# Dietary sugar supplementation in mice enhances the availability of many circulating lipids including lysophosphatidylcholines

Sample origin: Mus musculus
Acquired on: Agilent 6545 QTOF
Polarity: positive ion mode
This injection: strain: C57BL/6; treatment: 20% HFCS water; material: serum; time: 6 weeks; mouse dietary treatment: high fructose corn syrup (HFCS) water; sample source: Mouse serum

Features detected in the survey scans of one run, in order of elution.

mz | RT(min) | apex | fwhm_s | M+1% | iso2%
848.6 | 17.88 | 4.2e2 | 5 | - | -
673.6 | 17.89 | 1.8e3 | 6 | 46 | 16
586.5 | 17.90 | 1.4e3 | 6 | - | -
748.5 | 17.90 | 5.2e2 | 7 | - | -
834.1 | 17.90 | 4.0e2 | 4 | - | -
687.6 | 17.91 | 6.9e2 | 6 | - | -
766.5 | 17.92 | 6.7e2 | 8 | 48 | -
843.6 | 17.92 | 4.4e2 | 9 | - | -
846.6 | 17.92 | 3.5e2 | 2 | - | -
1271.5 | 17.92 | 3.3e2 | 7 | - | -
796.6 | 17.92 | 8.3e2 | 12 | - | -
587.5 | 17.92 | 5.9e2 | 6 | - | -
918.6 | 17.92 | 4.8e2 | 17 | - | -
936.6 | 17.92 | 4.3e2 | 17 | - | -
858.6 | 17.93 | 1.4e3 | 8 | 63 | -
822.1 | 17.93 | 1.3e3 | 8 | 31 | -
862.6 | 17.93 | 4.3e2 | 9 | - | -
445.4 | 17.94 | 1.9e3 | 11 | 44 | -
842.6 | 17.94 | 8.2e2 | 9 | - | -
1227.9 | 17.94 | 4.5e2 | 6 | - | -
744.6 | 17.95 | 1.2e3 | 5 | 43 | -
1646.2 | 17.96 | 7.4e2 | 6 | - | -
970.6 | 17.96 | 6.6e2 | 8 | 62 | -
1032.5 | 17.96 | 5.6e2 | 10 | - | -
804.5 | 17.96 | 4.1e2 | 23 | - | -
811.1 | 17.96 | 3.9e2 | 6 | - | -
796.6 | 17.97 | 1.3e3 | 13 | 58 | -
824.1 | 17.97 | 7.6e2 | 7 | - | -
852.6 | 17.97 | 6.6e2 | 11 | - | -
1240.4 | 17.97 | 5.5e2 | 7 | - | -
870.7 | 17.97 | 5.2e2 | 10 | - | -
1620.2 | 17.97 | 3.3e2 | 5 | 100 | -
892.6 | 17.97 | 1.6e3 | 10 | - | -
1010.6 | 17.97 | 6.9e2 | 9 | - | -
797.6 | 17.97 | 5.4e2 | 13 | - | -
1228.4 | 17.97 | 4.3e2 | 5 | - | -
896.6 | 17.97 | 3.5e2 | 7 | - | -
704.5 | 17.97 | 3.5e2 | 11 | - | -
1054.5 | 17.97 | 3.4e2 | 8 | - | -
1240.9 | 17.98 | 9.2e2 | 5 | 45 | -
1624.2 | 17.98 | 5.5e2 | 6 | 118 | -
1647.2 | 17.99 | 7.4e2 | 6 | 60 | -
1241.4 | 17.99 | 5.6e2 | 6 | - | -
851.6 | 18.00 | 1.5e3 | 11 | - | -
822.6 | 18.00 | 1.1e3 | 8 | 74 | -
944.6 | 18.00 | 3.4e2 | 2 | - | -
1011.6 | 18.02 | 5.0e2 | 8 | - | -
745.6 | 18.02 | 4.4e2 | 6 | - | -
790.6 | 18.02 | 8.6e2 | 9 | 54 | -
860.6 | 18.02 | 4.6e2 | 16 | - | -
838.6 | 18.03 | 1.8e3 | 11 | 54 | -
360.4 | 18.03 | 1.7e3 | 6 | 28 | -
752.6 | 18.03 | 5.5e2 | 4 | - | -
744.6 | 18.04 | 9.4e2 | 5 | - | -
765.6 | 18.05 | 1.3e3 | 9 | - | -
664.5 | 18.05 | 5.1e2 | 12 | - | -
660.5 | 18.05 | 3.8e2 | 48 | - | -
650.6 | 18.06 | 2.1e3 | 5 | 45 | -
563.5 | 18.06 | 1.6e3 | 5 | 35 | -
1492.9 | 18.06 | 1.2e3 | 6 | - | -
846.6 | 18.06 | 5.1e2 | 10 | - | -
877.7 | 18.06 | 5.1e2 | 4 | 65 | -
369.4 | 18.06 | 4.7e2 | 28 | - | -
794.6 | 18.07 | 7.6e2 | 8 | 61 | -
863.7 | 18.07 | 7.4e2 | 6 | 63 | -
824.6 | 18.07 | 1.5e3 | 8 | 53 | -
1470.9 | 18.07 | 8.6e2 | 7 | 92 | -
752.6 | 18.07 | 5.5e2 | 5 | 54 | -
720.6 | 18.08 | 1.3e3 | 7 | 51 | -
585.5 | 18.08 | 5.7e2 | 5 | - | -
761.6 | 18.09 | 8.4e2 | 6 | - | -
1493.9 | 18.09 | 7.2e2 | 7 | 63 | -
802.6 | 18.09 | 6.5e2 | 8 | 46 | -
748.6 | 18.11 | 5.3e2 | 6 | - | -
762.6 | 18.11 | 4.6e2 | 5 | - | -
769.4 | 18.11 | 3.9e2 | 6 | - | -
529.5 | 18.12 | 1.2e3 | 5 | - | -
1109.7 | 18.14 | 5.7e2 | 6 | 92 | -
768.9 | 18.14 | 4.9e2 | 7 | - | -
696.5 | 18.14 | 4.9e2 | 5 | - | -
567.4 | 18.14 | 3.4e2 | 10 | - | -
159.0 | 18.16 | 4.0e2 | 9 | - | -
768.6 | 18.16 | 1.2e3 | 12 | 51 | -
338.3 | 18.17 | 5.3e2 | 140 | - | -
242.9 | 18.17 | 4.3e2 | 12 | - | -
658.5 | 18.17 | 3.9e2 | 7 | - | -
663.5 | 18.19 | 9.0e2 | 6 | - | -
540.5 | 18.20 | 4.1e2 | 5 | - | -
562.5 | 18.21 | 6.6e2 | 5 | - | -
616.5 | 18.21 | 5.3e2 | 92 | - | -
450.4 | 18.21 | 4.1e2 | 5 | - | -
865.6 | 18.21 | 3.5e2 | 2 | - | -
792.6 | 18.21 | 3.4e2 | 6 | - | -
801.6 | 18.22 | 1.6e3 | 7 | - | -
822.5 | 18.22 | 1.2e3 | 7 | - | -
788.6 | 18.22 | 9.9e2 | 3 | - | -
805.6 | 18.22 | 4.0e2 | 7 | - | -
770.6 | 18.22 | 3.5e2 | 15 | - | -
865.7 | 18.23 | 5.1e2 | 4 | 54 | -
823.5 | 18.25 | 7.1e2 | 6 | - | -
220.9 | 18.27 | 3.9e2 | 22 | - | -
861.6 | 18.27 | 3.5e2 | 8 | - | -
797.6 | 18.29 | 1.0e3 | 7 | 34 | -
822.6 | 18.29 | 9.9e2 | 10 | 54 | -
686.6 | 18.29 | 3.7e2 | 4 | - | -
636.6 | 18.30 | 4.2e2 | 3 | - | -
788.6 | 18.31 | 8.1e2 | 3 | - | -
818.6 | 18.31 | 5.8e2 | 12 | 60 | -
796.6 | 18.31 | 2.1e3 | 6 | - | -
860.6 | 18.31 | 5.9e2 | 9 | - | -
894.6 | 18.32 | 3.5e2 | 18 | - | -
838.6 | 18.33 | 2.3e3 | 10 | 46 | 18
702.5 | 18.33 | 6.0e2 | 7 | 48 | -
862.6 | 18.34 | 4.5e2 | 8 | - | -
639.5 | 18.34 | 4.2e2 | 9 | - | -
851.6 | 18.35 | 3.8e2 | 6 | - | -
559.5 | 18.36 | 1.8e3 | 9 | 48 | -
581.6 | 18.36 | 7.8e2 | 6 | 37 | -
528.4 | 18.36 | 4.4e2 | 44 | - | -
595.6 | 18.36 | 3.9e2 | 5 | - | -
807.6 | 18.37 | 1.1e3 | 4 | - | -
776.6 | 18.37 | 4.5e2 | 7 | - | -
413.4 | 18.40 | 5.6e2 | 6 | - | -
177.0 | 18.40 | 5.5e2 | 10 | - | -
445.4 | 18.40 | 4.6e2 | 4 | - | -
781.6 | 18.41 | 9.0e2 | 7 | 49 | -
832.6 | 18.41 | 4.5e2 | 5 | - | -
804.5 | 18.41 | 4.4e2 | 40 | - | -
864.5 | 18.41 | 4.0e2 | 7 | - | -
759.6 | 18.41 | 1.9e3 | 8 | 53 | 16
808.6 | 18.41 | 7.3e2 | 7 | - | -
852.6 | 18.41 | 4.6e2 | 12 | - | -
784.6 | 18.42 | 2.2e3 | 11 | - | -
704.5 | 18.42 | 4.8e2 | 44 | - | -
864.6 | 18.43 | 3.4e2 | 11 | - | -
785.6 | 18.45 | 9.1e2 | 11 | - | -
794.6 | 18.46 | 4.7e2 | 12 | - | -
871.6 | 18.49 | 3.4e2 | 5 | - | -
748.5 | 18.50 | 3.5e2 | 2 | - | -
868.6 | 18.50 | 1.5e3 | 13 | 56 | -
946.6 | 18.50 | 7.7e2 | 16 | 48 | -
773.6 | 18.50 | 5.6e2 | 11 | - | -
1008.5 | 18.50 | 5.1e2 | 15 | - | -
792.6 | 18.50 | 4.0e2 | 6 | - | -
779.7 | 18.50 | 3.9e2 | 6 | - | -
440.4 | 18.50 | 3.5e2 | 8 | - | -
870.6 | 18.51 | 7.9e2 | 14 | - | -
759.6 | 18.51 | 6.5e2 | 4 | - | -
897.6 | 18.51 | 5.0e2 | 13 | - | -
908.6 | 18.51 | 3.8e2 | 14 | - | -
514.4 | 18.52 | 1.8e3 | 6 | 45 | -
812.1 | 18.52 | 7.0e2 | 8 | - | -
823.6 | 18.52 | 3.9e2 | 13 | - | -
776.4 | 18.53 | 4.1e2 | 8 | - | -
1009.5 | 18.53 | 3.5e2 | 4 | - | -
761.6 | 18.54 | 1.1e3 | 18 | - | -
772.6 | 18.54 | 1.0e3 | 11 | - | -
1204.9 | 18.54 | 9.0e2 | 6 | - | -
1204.4 | 18.54 | 6.5e2 | 6 | 102 | -
832.6 | 18.55 | 3.5e2 | 8 | - | -
800.1 | 18.55 | 9.5e2 | 8 | - | -
1598.2 | 18.55 | 8.0e2 | 7 | 95 | -
822.6 | 18.55 | 7.9e2 | 9 | - | -
986.6 | 18.55 | 5.7e2 | 13 | 94 | -
936.6 | 18.55 | 3.8e2 | 33 | - | -
849.6 | 18.55 | 3.4e2 | 4 | - | -
529.5 | 18.56 | 1.9e3 | 6 | 31 | -
1506.9 | 18.56 | 1.2e3 | 7 | 78 | -
799.6 | 18.56 | 1.1e3 | 6 | - | -
1484.9 | 18.56 | 1.1e3 | 6 | 81 | -
822.1 | 18.56 | 7.6e2 | 6 | 52 | -
1576.2 | 18.56 | 6.8e2 | 6 | 94 | -
846.7 | 18.56 | 6.7e2 | 10 | 72 | -
826.6 | 18.56 | 6.2e2 | 10 | 57 | -
1169.7 | 18.56 | 4.2e2 | 6 | 90 | -
776.6 | 18.57 | 1.4e3 | 4 | 46 | -
1170.2 | 18.57 | 4.8e2 | 6 | - | -
729.6 | 18.57 | 4.5e2 | 7 | - | -
716.4 | 18.57 | 3.6e2 | 40 | - | -
1205.9 | 18.57 | 3.5e2 | 4 | - | -
1158.8 | 18.58 | 4.5e2 | 4 | 67 | -
1508.9 | 18.58 | 4.3e2 | 7 | - | -
684.6 | 18.59 | 1.1e3 | 6 | 54 | -
775.9 | 18.59 | 4.2e2 | 7 | - | -
798.6 | 18.59 | 4.0e2 | 9 | - | -
787.7 | 18.59 | 3.8e2 | 5 | - | -
689.5 | 18.60 | 1.3e3 | 6 | 42 | -
780.6 | 18.60 | 1.3e3 | 6 | - | -
728.6 | 18.60 | 9.4e2 | 7 | - | -
832.6 | 18.60 | 5.0e2 | 6 | - | -
896.6 | 18.60 | 1.5e3 | 13 | - | -
807.6 | 18.60 | 8.4e2 | 8 | 57 | -
802.6 | 18.61 | 3.8e2 | 6 | - | -
660.5 | 18.62 | 4.2e2 | 23 | - | -
833.6 | 18.63 | 3.6e2 | 13 | - | -
369.4 | 18.64 | 6.0e2 | 9 | - | -
624.6 | 18.65 | 7.6e2 | 8 | - | -
836.6 | 18.65 | 1.6e3 | 14 | 65 | -
990.7 | 18.65 | 4.1e2 | 5 | - | -
374.4 | 18.66 | 1.5e3 | 5 | 29 | -
177.0 | 18.67 | 4.3e2 | 5 | - | -
995.7 | 18.67 | 3.3e2 | 3 | - | -
904.6 | 18.68 | 3.4e2 | 7 | - | -
761.6 | 18.69 | 5.8e2 | 15 | - | -
537.5 | 18.69 | 3.9e2 | 7 | - | -
220.9 | 18.74 | 4.1e2 | 11 | - | -
429.4 | 18.75 | 7.1e2 | 13 | - | -
580.4 | 18.75 | 5.2e2 | 6 | - | -
537.5 | 18.76 | 3.4e2 | 5 | - | -
730.6 | 18.77 | 8.9e2 | 7 | 47 | -
804.6 | 18.79 | 2.0e3 | 6 | 56 | 18
794.6 | 18.79 | 7.7e2 | 10 | 49 | -
800.6 | 18.79 | 4.2e2 | 4 | - | -
369.4 | 18.79 | 4.0e2 | 4 | - | -
738.6 | 18.79 | 4.5e2 | 4 | - | -
782.7 | 18.81 | 9.9e2 | 6 | 49 | -
1441.1 | 18.81 | 7.3e2 | 5 | 97 | -
1467.1 | 18.81 | 3.3e2 | 2 | - | -
666.5 | 18.83 | 2.1e3 | 6 | - | -
723.5 | 18.83 | 5.1e2 | 11 | - | -
520.5 | 18.84 | 4.2e2 | 6 | - | -
792.6 | 18.84 | 1.8e3 | 6 | 53 | -
607.4 | 18.84 | 9.9e2 | 5 | 40 | -
1363.9 | 18.85 | 1.5e3 | 6 | 91 | -
1325.9 | 18.85 | 1.1e3 | 5 | 84 | -
770.4 | 18.85 | 5.2e2 | 5 | 60 | -
721.5 | 18.86 | 1.9e3 | 9 | 64 | -
944.7 | 18.86 | 6.0e2 | 5 | 59 | -
743.4 | 18.86 | 4.2e2 | 6 | - | -
667.5 | 18.86 | 3.8e2 | 4 | - | -
702.4 | 18.89 | 1.9e3 | 10 | 38 | -
532.5 | 18.91 | 4.4e2 | 4 | - | -
227.0 | 18.91 | 3.3e2 | 10 | - | -
1251.0 | 18.92 | 5.3e2 | 4 | 90 | -
566.6 | 18.93 | 1.4e3 | 5 | 42 | -
665.5 | 18.93 | 8.3e2 | 4 | - | -
660.6 | 18.93 | 4.9e2 | 4 | - | -
799.7 | 18.94 | 1.1e3 | 8 | - | -
548.5 | 18.94 | 7.4e2 | 6 | 53 | -
809.7 | 18.94 | 4.0e2 | 2 | - | -
802.6 | 18.94 | 4.4e2 | 5 | - | -
821.7 | 18.94 | 3.8e2 | 7 | - | -
666.5 | 18.95 | 4.1e2 | 6 | - | -
611.5 | 18.95 | 3.6e2 | 8 | - | -
283.3 | 18.96 | 7.9e2 | 10 | - | -
653.7 | 18.96 | 6.7e2 | 4 | - | -
800.7 | 18.96 | 6.0e2 | 8 | - | -
220.9 | 18.96 | 6.0e2 | 33 | - | -
559.4 | 18.96 | 5.0e2 | 5 | - | -
846.6 | 18.96 | 3.8e2 | 9 | - | -
808.7 | 18.97 | 9.2e2 | 6 | 36 | -
767.6 | 18.97 | 6.2e2 | 3 | - | -
610.2 | 18.97 | 4.7e2 | 6 | - | -
704.5 | 18.98 | 4.3e2 | 13 | - | -
554.5 | 18.98 | 3.5e2 | 4 | - | -
227.0 | 18.99 | 4.6e2 | 7 | - | -
484.4 | 19.00 | 4.0e2 | 9 | - | -
610.5 | 19.01 | 8.7e2 | 11 | - | -
805.6 | 19.01 | 5.5e2 | 6 | - | -
616.5 | 19.02 | 8.2e2 | 7 | - | -
782.7 | 19.02 | 3.5e2 | 4 | - | -
631.5 | 19.03 | 5.3e2 | 9 | - | -
615.5 | 19.04 | 2.0e3 | 10 | 45 | -
761.6 | 19.04 | 3.6e2 | 20 | - | -
242.9 | 19.05 | 5.9e2 | 32 | - | -
844.7 | 19.05 | 5.4e2 | 8 | 61 | -
177.0 | 19.06 | 4.4e2 | 18 | - | -
866.7 | 19.07 | 1.1e3 | 7 | - | -
848.6 | 19.07 | 4.8e2 | 3 | - | -
484.4 | 19.07 | 3.5e2 | 6 | - | -
840.7 | 19.09 | 6.8e2 | 6 | - | -
852.6 | 19.10 | 5.5e2 | 6 | 55 | -
867.7 | 19.11 | 5.5e2 | 7 | - | -
849.7 | 19.11 | 4.6e2 | 6 | - | -
674.6 | 19.12 | 1.2e3 | 5 | 55 | -
780.8 | 19.12 | 7.9e2 | 4 | - | -
841.7 | 19.12 | 3.6e2 | 4 | - | -
891.7 | 19.13 | 4.1e2 | 5 | - | -
657.5 | 19.13 | 1.1e3 | 6 | 47 | -
830.6 | 19.13 | 1.0e3 | 6 | - | -
637.6 | 19.13 | 8.2e2 | 7 | - | -
779.8 | 19.14 | 1.4e3 | 5 | - | -
849.6 | 19.14 | 7.1e2 | 6 | - | -
793.8 | 19.14 | 6.1e2 | 6 | - | -
736.7 | 19.14 | 3.4e2 | 2 | - | -
440.4 | 19.15 | 4.2e2 | 5 | - | -
636.6 | 19.16 | 2.0e3 | 6 | - | -
848.6 | 19.17 | 1.2e3 | 7 | - | -
638.6 | 19.17 | 9.6e2 | 6 | 51 | -
802.6 | 19.17 | 5.6e2 | 15 | 57 | -
652.6 | 19.17 | 4.4e2 | 6 | - | -
800.7 | 19.17 | 3.3e2 | 7 | - | -
369.4 | 19.18 | 6.7e2 | 20 | - | -
573.4 | 19.18 | 5.9e2 | 7 | - | -
177.0 | 19.23 | 3.6e2 | 7 | - | -
227.0 | 19.24 | 3.6e2 | 10 | - | -
788.6 | 19.25 | 1.4e3 | 6 | - | -
793.8 | 19.26 | 7.4e2 | 3 | - | -
429.4 | 19.27 | 4.1e2 | 10 | - | -
782.6 | 19.28 | 4.4e2 | 3 | - | -
674.6 | 19.28 | 1.9e3 | 6 | 44 | -
564.4 | 19.28 | 6.6e2 | 5 | 44 | -
794.8 | 19.28 | 4.7e2 | 5 | - | -
832.6 | 19.28 | 4.0e2 | 3 | - | -
936.6 | 19.28 | 3.3e2 | 9 | - | -
779.8 | 19.29 | 1.8e3 | 4 | 59 | -
850.7 | 19.29 | 1.2e3 | 7 | 48 | -
818.7 | 19.29 | 1.1e3 | 6 | - | -
828.7 | 19.29 | 5.1e2 | 6 | 60 | -
796.7 | 19.30 | 4.2e2 | 5 | - | -
828.6 | 19.31 | 1.7e3 | 6 | 49 | 21
590.5 | 19.31 | 3.6e2 | 5 | - | -
850.6 | 19.32 | 1.1e3 | 7 | 54 | -
792.6 | 19.32 | 8.7e2 | 4 | - | -
742.6 | 19.32 | 4.0e2 | 5 | - | -
819.7 | 19.33 | 6.5e2 | 6 | - | -
788.6 | 19.33 | 1.2e3 | 4 | - | -
824.7 | 19.33 | 9.2e2 | 7 | 66 | -
590.6 | 19.33 | 5.9e2 | 3 | - | -
741.6 | 19.34 | 6.8e2 | 7 | - | -
792.6 | 19.35 | 1.2e3 | 3 | - | -
766.6 | 19.35 | 4.5e2 | 7 | - | -
568.6 | 19.35 | 4.3e2 | 4 | - | -
836.7 | 19.38 | 2.2e3 | 2 | - | -
283.3 | 19.38 | 6.9e2 | 19 | - | -
774.6 | 19.38 | 4.7e2 | 12 | - | -
730.6 | 19.38 | 4.8e2 | 11 | - | -
788.6 | 19.39 | 1.0e3 | 5 | - | -
824.7 | 19.40 | 6.9e2 | 9 | - | -
388.4 | 19.40 | 6.6e2 | 7 | - | -
892.5 | 19.41 | 4.4e2 | 60 | - | -
920.6 | 19.43 | 1.1e3 | 8 | 65 | -
836.2 | 19.43 | 9.0e2 | 6 | - | -
893.6 | 19.43 | 8.4e2 | 5 | - | -
971.6 | 19.43 | 4.5e2 | 9 | - | -
840.7 | 19.43 | 3.9e2 | 5 | - | -
779.8 | 19.44 | 6.6e2 | 8 | 53 | -
787.6 | 19.44 | 3.9e2 | 11 | - | -
903.7 | 19.45 | 2.0e3 | 8 | 62 | 16
780.6 | 19.45 | 1.9e3 | 7 | 44 | 20
851.6 | 19.45 | 1.0e3 | 6 | 61 | -
534.5 | 19.45 | 4.2e2 | 3 | - | -
980.6 | 19.45 | 3.3e2 | 8 | - | -
788.7 | 19.46 | 2.0e3 | 3 | 33 | -
802.6 | 19.46 | 8.3e2 | 7 | 55 | -
848.7 | 19.46 | 6.8e2 | 6 | - | -
283.3 | 19.46 | 6.1e2 | 8 | - | -
894.6 | 19.47 | 6.3e2 | 10 | 85 | -
825.7 | 19.47 | 3.5e2 | 5 | - | -
877.6 | 19.47 | 3.5e2 | 7 | - | -
809.7 | 19.47 | 2.0e3 | 8 | 54 | -
766.6 | 19.47 | 4.0e2 | 4 | - | -
849.7 | 19.49 | 4.2e2 | 6 | - | -
609.6 | 19.50 | 6.7e2 | 6 | - | -
893.6 | 19.50 | 4.7e2 | 4 | - | -
748.5 | 19.50 | 3.4e2 | 12 | - | -
623.6 | 19.50 | 3.3e2 | 3 | - | -
822.6 | 19.51 | 9.8e2 | 7 | 65 | -
743.6 | 19.51 | 6.0e2 | 39 | - | -
818.7 | 19.51 | 5.4e2 | 7 | - | -
733.6 | 19.51 | 3.7e2 | 5 | - | -
587.5 | 19.52 | 2.0e3 | 7 | 41 | -
566.6 | 19.52 | 1.7e3 | 7 | 23 | -
790.6 | 19.52 | 1.1e3 | 9 | 48 | -
548.5 | 19.52 | 6.2e2 | 6 | - | -
754.6 | 19.52 | 4.6e2 | 5 | - | -
732.6 | 19.54 | 7.6e2 | 7 | - | -
810.7 | 19.54 | 6.6e2 | 3 | - | -
484.4 | 19.54 | 4.0e2 | 24 | - | -
816.6 | 19.55 | 9.6e2 | 13 | - | -
430.4 | 19.56 | 7.4e2 | 6 | - | -
429.4 | 19.57 | 1.0e3 | 6 | - | -
811.6 | 19.57 | 3.4e2 | 8 | - | -
283.3 | 19.58 | 6.9e2 | 8 | - | -
549.4 | 19.58 | 4.0e2 | 9 | - | -
766.6 | 19.58 | 3.9e2 | 10 | - | -
716.4 | 19.58 | 3.8e2 | 23 | - | -
817.7 | 19.59 | 6.4e2 | 13 | - | -
808.6 | 19.59 | 5.5e2 | 6 | - | -
804.6 | 19.60 | 1.6e3 | 5 | 45 | -
369.4 | 19.60 | 6.1e2 | 17 | - | -
854.7 | 19.60 | 3.6e2 | 4 | - | -
826.6 | 19.61 | 7.5e2 | 7 | - | -
771.6 | 19.62 | 3.6e2 | 5 | - | -
756.6 | 19.62 | 4.4e2 | 5 | - | -
577.4 | 19.64 | 5.8e2 | 5 | - | -
227.0 | 19.64 | 3.5e2 | 11 | - | -
761.6 | 19.64 | 3.3e2 | 7 | - | -
662.6 | 19.66 | 4.5e2 | 4 | - | -
242.9 | 19.67 | 5.6e2 | 14 | - | -
668.5 | 19.67 | 4.9e2 | 4 | - | -
787.7 | 19.68 | 4.1e2 | 9 | - | -
704.5 | 19.69 | 3.9e2 | 56 | - | -
936.6 | 19.71 | 3.7e2 | 4 | - | -
836.7 | 19.72 | 4.7e2 | 4 | - | -
470.4 | 19.72 | 3.9e2 | 7 | - | -
792.7 | 19.73 | 1.3e3 | 3 | - | -
591.5 | 19.74 | 9.5e2 | 6 | 45 | -
917.6 | 19.74 | 5.8e2 | 6 | - | -
587.5 | 19.74 | 4.0e2 | 5 | - | -
